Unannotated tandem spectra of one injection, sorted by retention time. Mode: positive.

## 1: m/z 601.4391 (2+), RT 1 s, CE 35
<peaks>
133.0856/604
173.1440/126
173.4595/1000
177.1118/192
243.9399/144
258.7115/140
262.5720/130
262.7906/135
353.1712/128
389.2751/131
394.1580/155
466.8224/136
565.2584/154
1020.8731/155
</peaks>

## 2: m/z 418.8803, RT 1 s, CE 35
<peaks>
71.0853/521
90.9765/353
119.9714/157
149.0229/1000
163.8523/139
205.0780/166
247.0820/150
282.9055/306
346.0381/168
350.8902/175
</peaks>

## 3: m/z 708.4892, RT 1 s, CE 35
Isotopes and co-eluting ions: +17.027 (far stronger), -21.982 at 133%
<peaks>
89.0599/367
133.0866/266
177.0399/173
277.2166/319
383.1433/418
439.2056/440
495.2698/623
550.0717/192
551.3320/408
563.9732/213
607.3952/412
663.4598/801
708.4976/1000
</peaks>

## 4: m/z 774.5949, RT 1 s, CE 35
<peaks>
89.0595/606
109.0014/333
125.8446/424
133.0856/1000
156.1441/523
167.8643/474
342.2903/625
398.2938/623
416.0261/631
532.8198/708
584.6248/624
592.4960/617
638.5695/595
774.5982/690
</peaks>

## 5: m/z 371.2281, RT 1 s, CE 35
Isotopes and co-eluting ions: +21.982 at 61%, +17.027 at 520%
<peaks>
89.0595/663
101.0594/785
107.9338/522
129.0545/958
147.0651/1000
228.1318/721
</peaks>

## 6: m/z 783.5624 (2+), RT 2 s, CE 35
<peaks>
133.0858/107
163.9868/76
173.4581/1000
173.4675/214
208.1633/78
211.5919/75
237.5313/78
279.5450/97
308.4790/77
341.1469/92
426.7556/88
664.7465/93
838.6712/107
864.7977/92
</peaks>

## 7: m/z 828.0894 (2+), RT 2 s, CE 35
<peaks>
173.4601/1000
226.8457/71
309.7690/69
563.1432/70
565.0881/73
660.2123/69
759.1083/73
828.0883/114
841.5464/74
869.8020/77
885.5522/70
916.9980/73
964.9851/71
1129.3967/86
</peaks>

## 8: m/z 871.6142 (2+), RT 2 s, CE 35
<peaks>
147.3383/175
147.3472/146
147.3568/489
147.3665/219
147.3770/167
147.3857/171
173.4627/1000
196.9962/124
357.3542/139
764.5929/159
791.6913/149
811.7348/148
995.6097/147
1146.3269/167
</peaks>

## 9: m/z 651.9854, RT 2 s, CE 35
<peaks>
89.0594/1000
110.0041/281
128.1274/283
133.0855/740
155.0988/317
232.8384/275
240.0834/279
371.2275/337
600.2092/333
646.2564/339
</peaks>

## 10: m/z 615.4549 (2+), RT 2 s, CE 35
<peaks>
133.0856/143
147.9970/64
157.1519/69
173.4598/1000
188.1785/84
199.5636/94
209.0367/68
229.2886/77
300.6170/92
412.2800/100
439.6895/87
461.4392/125
506.7159/100
696.0612/96
</peaks>

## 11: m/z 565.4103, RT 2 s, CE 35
<peaks>
89.0594/1000
124.0527/500
133.0858/784
322.1480/519
338.9343/567
396.1342/577
418.2806/574
503.4394/532
</peaks>

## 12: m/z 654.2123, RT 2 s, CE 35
<peaks>
89.0595/1000
126.8324/656
147.0886/691
195.0689/629
272.1410/791
294.3102/628
568.7764/654
</peaks>

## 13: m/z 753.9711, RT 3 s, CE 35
<peaks>
89.0596/1000
102.0830/270
133.0853/934
201.1250/457
343.6722/489
383.7751/505
581.1444/678
663.8204/526
</peaks>

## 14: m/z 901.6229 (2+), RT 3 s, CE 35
<peaks>
161.9298/60
173.4580/1000
173.4674/216
281.3690/59
281.8249/71
359.2521/62
477.2855/78
529.5815/67
640.8723/64
686.5667/71
726.6409/69
727.3347/86
899.5138/78
903.1297/83
</peaks>

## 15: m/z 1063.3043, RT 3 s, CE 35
<peaks>
123.9626/791
143.9416/713
148.0329/671
312.1625/846
351.3582/1000
422.2884/994
</peaks>

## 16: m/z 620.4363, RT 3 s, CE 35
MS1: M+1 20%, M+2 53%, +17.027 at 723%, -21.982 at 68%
<peaks>
89.0594/614
124.1296/201
133.0856/322
145.9152/198
165.0907/221
250.9555/188
277.2154/457
418.5040/199
433.7523/218
603.4064/399
620.4404/1000
</peaks>

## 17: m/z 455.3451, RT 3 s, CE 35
<peaks>
89.0595/289
106.2970/194
106.3080/156
118.2614/203
152.7438/169
173.4569/1000
173.4664/520
198.7138/199
217.0094/172
293.4836/189
424.4562/179
</peaks>

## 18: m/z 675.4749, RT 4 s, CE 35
<peaks>
89.0594/623
116.9060/430
133.0857/1000
175.8933/348
343.8862/351
356.0190/421
423.3456/339
433.3647/350
455.0986/340
456.5079/448
563.7842/318
622.2241/308
644.9509/306
654.9120/348
</peaks>

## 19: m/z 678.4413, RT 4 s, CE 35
<peaks>
129.0656/464
130.8846/508
178.8646/519
491.0107/541
508.4348/552
565.0517/501
577.6369/518
599.2529/571
612.2203/568
622.4894/513
641.0143/597
678.4413/1000
</peaks>

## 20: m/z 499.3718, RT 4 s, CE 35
<peaks>
89.0594/800
100.9247/491
133.0857/557
164.9202/613
169.0521/405
177.1120/579
224.0410/508
242.1307/458
294.8777/1000
461.3858/459
</peaks>

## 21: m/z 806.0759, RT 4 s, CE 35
<peaks>
87.0439/501
89.0595/1000
109.1500/407
133.0855/604
133.8738/495
169.8230/543
175.7976/673
190.9694/570
210.1528/615
257.8006/663
343.1797/577
641.2311/856
673.3141/746
744.3805/689
</peaks>

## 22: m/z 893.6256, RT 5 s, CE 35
<peaks>
133.0858/706
254.1236/952
350.1788/908
380.4555/866
389.8642/1000
</peaks>

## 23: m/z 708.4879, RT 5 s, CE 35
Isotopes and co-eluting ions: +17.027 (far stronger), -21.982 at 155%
<peaks>
83.0202/200
89.0598/300
133.0866/218
277.2169/257
383.1428/314
439.2065/263
461.4760/189
495.2693/959
497.9055/177
548.8922/187
551.3311/505
607.3945/342
663.4575/796
708.4970/1000
</peaks>

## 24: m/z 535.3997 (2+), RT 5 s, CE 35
<peaks>
133.0856/760
147.3466/172
147.3561/393
147.3661/179
147.3758/189
158.3790/120
173.4617/1000
177.1117/292
267.8522/130
275.7887/134
359.6959/146
397.9490/147
468.7534/153
541.8208/138
</peaks>

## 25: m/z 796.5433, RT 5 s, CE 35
<peaks>
89.0595/195
95.0413/136
96.9947/122
118.8651/161
144.1108/179
205.1683/214
219.9583/230
231.9528/231
277.2160/285
431.3616/260
604.2736/263
718.6807/233
769.7430/289
796.5427/1000
</peaks>

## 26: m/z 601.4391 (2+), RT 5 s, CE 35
<peaks>
120.4152/134
133.0856/409
147.3355/138
147.3465/250
147.3560/463
147.3658/330
147.3757/216
166.7416/143
168.8356/142
173.4636/1000
177.1116/254
206.1096/144
417.2562/252
463.3707/156
</peaks>

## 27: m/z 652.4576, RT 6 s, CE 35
<peaks>
89.0594/1000
122.0653/295
133.0857/554
249.9486/290
527.4922/311
</peaks>

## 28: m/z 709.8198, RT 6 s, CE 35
<peaks>
87.0444/293
89.0601/1000
124.1531/279
133.0866/792
366.3460/323
373.9920/288
438.0749/251
496.2736/413
552.3359/292
608.3942/271
664.4586/414
</peaks>

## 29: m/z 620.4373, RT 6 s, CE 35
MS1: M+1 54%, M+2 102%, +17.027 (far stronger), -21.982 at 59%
<peaks>
87.0437/164
89.0595/314
101.9209/118
133.0855/305
155.0887/131
168.1310/121
217.8678/124
220.0142/124
233.1898/222
277.2150/211
334.2926/130
492.8573/117
603.4098/244
620.4404/1000
</peaks>

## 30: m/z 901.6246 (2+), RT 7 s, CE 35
<peaks>
151.3248/67
169.5236/80
173.4591/1000
173.4680/203
201.2203/75
206.6049/95
404.8838/93
429.7449/83
501.4545/96
528.7746/84
</peaks>

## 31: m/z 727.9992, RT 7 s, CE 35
<peaks>
89.0600/568
93.8879/426
133.0863/1000
292.1241/498
458.9970/509
</peaks>

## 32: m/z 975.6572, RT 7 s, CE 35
<peaks>
123.9839/776
139.8356/722
168.9565/811
561.8853/1000
</peaks>

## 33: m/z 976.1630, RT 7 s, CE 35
<peaks>
114.9267/549
123.8438/559
127.0607/496
145.9897/594
262.7866/771
301.3094/794
333.3267/730
364.9224/849
383.7557/848
415.1445/815
495.2208/662
543.6027/1000
570.1405/752
909.4614/867
</peaks>

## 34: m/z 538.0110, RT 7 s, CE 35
<peaks>
85.9693/487
88.0737/549
89.0595/1000
111.8472/498
122.8329/500
133.0853/942
168.0685/495
173.0559/464
</peaks>

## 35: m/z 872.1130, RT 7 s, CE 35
<peaks>
119.0500/617
205.9899/941
263.1916/850
376.2009/818
474.7347/1000
653.8067/907
679.3373/926
800.2018/951
</peaks>

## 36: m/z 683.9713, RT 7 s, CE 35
<peaks>
89.0597/1000
133.0857/839
161.0372/812
184.2283/765
212.9384/723
217.9456/790
268.7330/849
321.0359/928
468.2876/767
</peaks>

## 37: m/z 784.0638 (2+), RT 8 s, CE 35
<peaks>
173.4548/284
173.4639/1000
205.2853/192
206.1621/209
211.3705/192
288.8391/195
495.1425/208
625.4182/213
764.6938/194
904.6315/197
1221.1117/217
1346.8280/211
1350.2511/250
1522.0432/271
</peaks>

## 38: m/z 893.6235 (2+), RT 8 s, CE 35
<peaks>
173.4613/1000
177.7119/58
188.9332/60
233.4395/61
306.5370/58
377.7034/68
527.2954/74
558.7498/62
631.9824/66
891.7546/81
931.3331/84
1140.2152/68
1409.4550/75
1742.2153/79
</peaks>

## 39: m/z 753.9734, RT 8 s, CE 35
<peaks>
89.0594/869
101.0738/511
104.1245/542
133.0856/819
144.1049/678
260.7218/946
358.0492/1000
694.2234/912
703.4857/994
</peaks>

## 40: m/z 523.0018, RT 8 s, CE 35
<peaks>
85.9106/452
89.0594/1000
110.8569/476
133.0852/667
242.8442/523
245.2187/463
254.8810/460
320.3526/469
404.2307/493
491.4544/560
</peaks>

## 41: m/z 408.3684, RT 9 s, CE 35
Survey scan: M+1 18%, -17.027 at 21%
<peaks>
71.0847/554
98.1375/628
194.8967/553
195.1223/731
196.1258/1000
257.2725/620
337.6573/677
</peaks>

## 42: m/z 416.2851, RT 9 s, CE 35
<peaks>
82.0699/655
89.0595/1000
92.9077/692
152.8119/728
176.8710/757
342.9728/699
363.7393/853
</peaks>

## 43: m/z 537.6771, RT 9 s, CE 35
<peaks>
84.0470/491
89.0595/1000
95.9774/547
149.0866/543
183.2099/506
213.9110/455
272.7570/547
276.7868/556
341.4150/540
368.3943/509
527.2271/547
</peaks>

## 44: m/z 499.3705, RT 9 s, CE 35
<peaks>
71.0855/498
89.0596/1000
115.0751/453
133.0853/511
164.9203/894
214.0439/428
294.8775/603
341.0496/465
362.8660/537
</peaks>

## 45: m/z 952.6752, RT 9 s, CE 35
<peaks>
96.8697/430
97.0098/440
98.8981/487
114.1464/558
159.0590/663
181.9666/858
191.2035/794
255.9462/876
262.0027/938
381.2221/929
404.9027/990
782.5176/1000
</peaks>

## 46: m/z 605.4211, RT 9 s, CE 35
<peaks>
113.1376/61
175.9672/65
247.1325/59
293.7501/57
295.2401/64
353.1030/58
392.8994/57
602.6030/68
605.4229/1000
</peaks>

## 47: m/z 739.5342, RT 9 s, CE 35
<peaks>
101.1019/505
122.8729/633
124.1192/753
133.0853/843
154.0830/700
243.8232/847
325.7824/863
328.7327/913
332.3197/918
363.4031/1000
415.3798/999
455.1982/988
489.2640/964
536.0473/975
</peaks>

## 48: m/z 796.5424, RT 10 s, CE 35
<peaks>
87.8776/115
172.8496/229
184.8218/208
227.2007/279
232.9974/252
240.9402/207
261.7916/283
320.8859/244
343.0712/257
356.7819/282
580.4811/247
796.5459/1000
</peaks>

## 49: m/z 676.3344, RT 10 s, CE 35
<peaks>
89.0593/1000
129.8286/667
133.0857/587
149.9117/579
257.8449/668
501.9691/751
528.4243/659
574.4078/738
</peaks>

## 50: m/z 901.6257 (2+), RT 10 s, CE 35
<peaks>
147.1779/53
167.2571/59
172.8530/54
173.4598/1000
175.0965/63
223.8898/60
257.8636/76
308.5983/68
329.3827/70
374.0632/70
398.8438/69
532.3000/84
615.0215/68
1650.0221/90
</peaks>

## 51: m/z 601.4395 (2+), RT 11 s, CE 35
<peaks>
133.0855/253
173.4609/1000
177.1114/90
221.1381/91
240.3834/88
356.4525/94
448.9818/94
476.7567/88
532.1848/78
603.4097/115
621.9920/80
826.2919/85
960.8000/93
1087.9883/98
</peaks>

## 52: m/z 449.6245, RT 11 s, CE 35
<peaks>
91.1071/867
101.1262/851
167.1636/1000
225.9887/940
270.1478/846
310.6724/803
314.1738/952
334.6754/805
</peaks>

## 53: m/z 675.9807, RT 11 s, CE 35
<peaks>
89.0595/1000
284.9715/393
387.8358/410
588.1465/360
</peaks>

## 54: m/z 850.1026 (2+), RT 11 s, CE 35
<peaks>
147.3403/347
147.3511/331
147.3598/890
147.3702/376
147.3795/291
173.4565/1000
173.4660/819
529.4858/275
877.0316/291
960.9946/274
989.7723/358
1198.0151/324
1328.9156/281
1569.0840/289
</peaks>

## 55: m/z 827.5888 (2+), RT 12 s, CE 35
<peaks>
149.6752/68
173.4598/1000
194.9305/79
223.3986/79
231.8242/93
264.2924/78
267.5685/70
296.3676/81
304.1732/83
335.6706/70
640.2680/88
753.7256/96
1106.6606/90
1289.5448/91
</peaks>

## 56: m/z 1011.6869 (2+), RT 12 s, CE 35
<peaks>
173.4615/1000
175.7926/64
243.5512/65
350.0179/84
356.4569/78
357.0871/80
368.8724/81
470.0332/77
537.6606/88
871.3535/85
1204.3623/77
1315.0292/89
1336.2037/79
1650.4636/93
</peaks>

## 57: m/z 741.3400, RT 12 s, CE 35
<peaks>
120.9409/582
127.9542/590
131.9107/606
132.9373/732
183.0686/841
513.6257/1000
</peaks>

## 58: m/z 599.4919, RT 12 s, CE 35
<peaks>
89.0595/611
90.0341/328
109.0775/380
133.0857/1000
177.1124/444
251.8518/321
284.7711/387
291.0124/395
347.9984/367
596.2713/377
599.4935/518
</peaks>

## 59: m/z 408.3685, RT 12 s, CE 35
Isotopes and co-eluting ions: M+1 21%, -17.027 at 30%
<peaks>
88.0005/542
89.0595/1000
153.0331/607
195.1227/725
236.0176/711
242.9828/549
327.2300/579
352.0728/577
</peaks>

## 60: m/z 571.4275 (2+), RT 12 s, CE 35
<peaks>
133.0856/569
158.7034/106
173.4584/1000
177.1122/136
177.2364/107
294.7206/131
320.8172/124
368.8232/237
373.2334/182
436.8069/188
528.7108/123
555.4366/298
606.5708/146
613.2012/128
</peaks>

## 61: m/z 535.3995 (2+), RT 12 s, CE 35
<peaks>
133.0856/646
147.3405/189
147.3490/206
147.3597/392
147.3691/176
147.3877/123
173.4611/1000
177.1120/372
178.1153/143
207.1668/139
221.1380/164
252.9955/151
366.6164/143
419.0632/126
</peaks>

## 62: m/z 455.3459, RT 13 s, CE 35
<peaks>
89.0595/147
133.0856/212
147.3341/140
147.3430/125
147.3536/327
147.3638/235
147.3732/155
147.3828/144
159.5924/140
173.4596/1000
175.6285/113
235.9518/124
241.5081/131
400.6319/135
</peaks>

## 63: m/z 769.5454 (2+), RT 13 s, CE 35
<peaks>
133.0856/730
173.4556/726
173.4651/1000
175.7219/158
177.1119/378
241.0510/130
267.0560/140
379.6396/148
401.1067/156
445.2942/144
687.7086/153
769.5441/188
967.2546/179
1122.9747/184
</peaks>

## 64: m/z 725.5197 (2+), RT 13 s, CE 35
<peaks>
133.0856/399
173.4606/1000
177.1120/203
216.9897/67
220.2177/66
242.5991/71
353.9712/77
538.2543/68
616.4619/77
645.5285/81
713.3830/85
718.0092/86
926.1161/77
1124.5349/83
</peaks>

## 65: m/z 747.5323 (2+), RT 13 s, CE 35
<peaks>
133.0855/537
134.0890/124
173.4549/291
173.4640/1000
177.1120/207
386.3734/119
530.5632/117
578.3345/135
670.7348/132
731.5452/112
749.0396/159
911.4695/120
996.3838/124
1258.9020/127
</peaks>

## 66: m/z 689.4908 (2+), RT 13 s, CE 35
<peaks>
133.0856/512
134.0895/168
173.4557/702
173.4652/1000
177.1117/147
205.6993/143
241.4350/143
272.6802/141
283.7228/133
412.1670/158
504.3083/175
704.8183/148
930.5038/179
967.1942/167
</peaks>

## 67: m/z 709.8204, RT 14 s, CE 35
<peaks>
87.1027/241
89.0600/1000
92.0867/232
97.8729/233
133.0865/429
169.9966/266
177.1127/342
403.2450/261
461.1331/309
495.2697/365
496.2729/429
551.3264/293
608.4004/413
664.4588/471
</peaks>

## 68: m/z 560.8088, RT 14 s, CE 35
<peaks>
164.9205/299
166.9886/345
236.2456/337
288.9212/355
325.2120/314
335.2880/321
356.8491/807
407.1615/345
424.8363/1000
516.8416/334
521.7330/344
</peaks>

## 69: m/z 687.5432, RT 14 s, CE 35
<peaks>
89.0593/1000
114.0446/412
133.0140/328
133.0860/890
161.9071/349
177.1122/356
455.4646/383
504.1500/412
545.1519/355
618.9956/381
687.5473/550
</peaks>

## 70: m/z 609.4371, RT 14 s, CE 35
<peaks>
89.0595/1000
114.0789/806
123.0254/741
127.8879/748
173.1399/793
402.2211/836
444.0771/789
</peaks>

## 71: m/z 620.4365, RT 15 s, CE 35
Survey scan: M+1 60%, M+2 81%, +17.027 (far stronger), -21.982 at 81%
<peaks>
89.0595/366
133.0857/336
177.1120/141
202.9310/142
233.1895/164
264.9443/136
277.2161/289
356.1025/140
357.0299/139
485.7972/125
491.2865/184
495.0561/135
603.4102/440
620.4409/1000
</peaks>

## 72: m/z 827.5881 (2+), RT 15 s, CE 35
<peaks>
147.3375/181
147.3476/176
147.3578/582
147.3678/193
147.3768/211
147.3863/163
173.4588/1000
191.3534/156
347.4065/153
376.9081/166
657.6256/153
816.0240/169
817.7156/157
1475.0674/169
</peaks>

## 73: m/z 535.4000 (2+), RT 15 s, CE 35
<peaks>
133.0858/313
152.3390/94
173.4569/1000
173.4665/484
183.5158/99
212.0149/115
215.2585/94
217.6530/104
222.7369/97
299.9688/95
537.3366/175
601.4329/113
718.0738/111
771.5154/116
</peaks>

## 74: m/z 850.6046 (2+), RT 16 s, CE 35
<peaks>
158.6321/98
173.4544/358
173.4642/1000
227.0696/98
228.6370/78
327.9560/85
442.4850/97
695.5022/92
732.0297/101
847.3192/94
853.3866/108
973.3268/104
1253.6080/100
1613.5731/107
</peaks>

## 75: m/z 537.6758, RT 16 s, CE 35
<peaks>
89.0595/1000
110.8663/295
133.0857/466
168.1638/337
294.1809/334
341.1980/357
358.7507/315
407.7216/334
433.3006/304
</peaks>

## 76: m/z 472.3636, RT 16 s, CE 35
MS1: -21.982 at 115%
<peaks>
85.0649/888
104.8603/1000
140.9429/939
140.9492/849
239.1716/887
332.1622/844
431.4892/909
</peaks>

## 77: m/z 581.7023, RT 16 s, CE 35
<peaks>
86.0701/581
89.0595/1000
109.9584/603
133.0855/675
192.8219/628
226.9579/531
262.1699/525
</peaks>

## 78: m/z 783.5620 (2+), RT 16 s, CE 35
<peaks>
173.4630/1000
226.0207/72
270.3271/69
290.1480/85
327.1435/72
364.4984/81
474.6138/80
723.7605/150
792.5374/91
813.2244/109
880.2745/81
1046.2014/81
1080.9758/101
1475.0057/83
</peaks>

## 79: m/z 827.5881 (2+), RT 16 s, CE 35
<peaks>
143.3267/104
153.3199/88
173.4556/743
173.4652/1000
194.4527/109
195.4276/103
217.0909/128
343.9700/120
416.7471/133
</peaks>

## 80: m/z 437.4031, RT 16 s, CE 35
<peaks>
95.0631/406
164.9200/1000
222.8874/364
298.0560/396
</peaks>

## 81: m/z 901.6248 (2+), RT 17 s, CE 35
<peaks>
153.9657/123
173.4594/1000
175.8232/124
185.8501/159
224.0569/138
414.1973/147
734.5867/173
785.8179/161
1625.2639/164
</peaks>

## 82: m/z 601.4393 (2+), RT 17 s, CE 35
<peaks>
133.0855/501
134.0890/118
149.2399/113
173.4630/1000
177.1116/234
223.2510/139
268.4730/121
375.0634/157
398.8344/146
417.2587/167
418.8979/134
542.9376/130
902.2386/145
1114.4208/148
</peaks>

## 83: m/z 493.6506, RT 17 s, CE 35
<peaks>
89.0594/1000
103.0139/483
115.0906/528
170.0811/525
177.1120/616
199.7864/455
255.2790/463
</peaks>

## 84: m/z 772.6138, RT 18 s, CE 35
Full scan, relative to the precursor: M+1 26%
<peaks>
89.0595/638
90.8764/375
97.0890/374
121.0246/449
133.0857/1000
175.1389/725
338.1273/915
</peaks>

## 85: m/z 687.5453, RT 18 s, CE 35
<peaks>
89.0594/691
94.0865/375
116.0158/442
133.0856/1000
487.4493/460
</peaks>

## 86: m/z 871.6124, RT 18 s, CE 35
<peaks>
122.0417/677
133.1400/568
143.0184/627
162.8737/638
188.2381/747
194.8058/745
253.8841/1000
325.9158/854
492.2245/849
566.0917/867
852.3839/871
</peaks>

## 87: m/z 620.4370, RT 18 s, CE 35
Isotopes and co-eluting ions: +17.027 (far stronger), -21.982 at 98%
<peaks>
89.0594/346
121.0644/125
133.0857/407
233.1897/194
238.0332/127
246.1261/119
277.2151/287
318.3454/116
321.2419/154
432.7729/134
536.8525/148
577.7792/118
603.4094/356
620.4416/1000
</peaks>

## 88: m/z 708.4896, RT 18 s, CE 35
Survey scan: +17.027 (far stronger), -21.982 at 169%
<peaks>
89.0600/403
97.9816/173
133.0865/298
227.2017/208
265.0953/172
277.2171/309
439.2053/227
495.2259/253
495.2697/868
607.3951/662
663.4583/905
691.4640/216
697.9683/166
708.4985/1000
</peaks>

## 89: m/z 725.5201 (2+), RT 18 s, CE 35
<peaks>
133.0855/696
149.2161/85
173.4539/139
173.4631/1000
175.0970/76
177.1119/278
190.4528/74
309.1905/91
339.8233/80
385.3674/119
503.2130/76
526.2870/100
725.5175/128
746.3818/89
</peaks>

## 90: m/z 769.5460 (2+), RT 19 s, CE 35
<peaks>
133.0856/833
173.4520/160
173.4630/1000
177.1117/336
221.1375/133
341.3412/186
761.5296/114
769.5464/142
777.0456/104
899.5400/108
913.8517/119
1093.6747/121
1502.6863/111
1510.5205/116
</peaks>

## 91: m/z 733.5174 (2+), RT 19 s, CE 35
<peaks>
133.0857/695
147.3488/312
147.3595/600
147.3697/274
173.4555/595
173.4649/1000
302.8567/196
315.2111/209
528.0015/201
590.1188/198
641.3316/232
814.8260/274
964.8691/222
1108.7260/202
</peaks>

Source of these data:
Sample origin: Homo sapiens
MS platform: Obitrap ID-X Tribrid
Study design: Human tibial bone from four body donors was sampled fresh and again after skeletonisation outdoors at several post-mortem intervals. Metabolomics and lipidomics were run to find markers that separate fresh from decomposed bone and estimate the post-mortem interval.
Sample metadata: decomposition stage: Fresh; method: reversed-phase C18, positive ESI, lipidomics; clinical group: deceased body donor; material: tibial bone; time: 2-10 days (fresh, pre-placement)
Dataset: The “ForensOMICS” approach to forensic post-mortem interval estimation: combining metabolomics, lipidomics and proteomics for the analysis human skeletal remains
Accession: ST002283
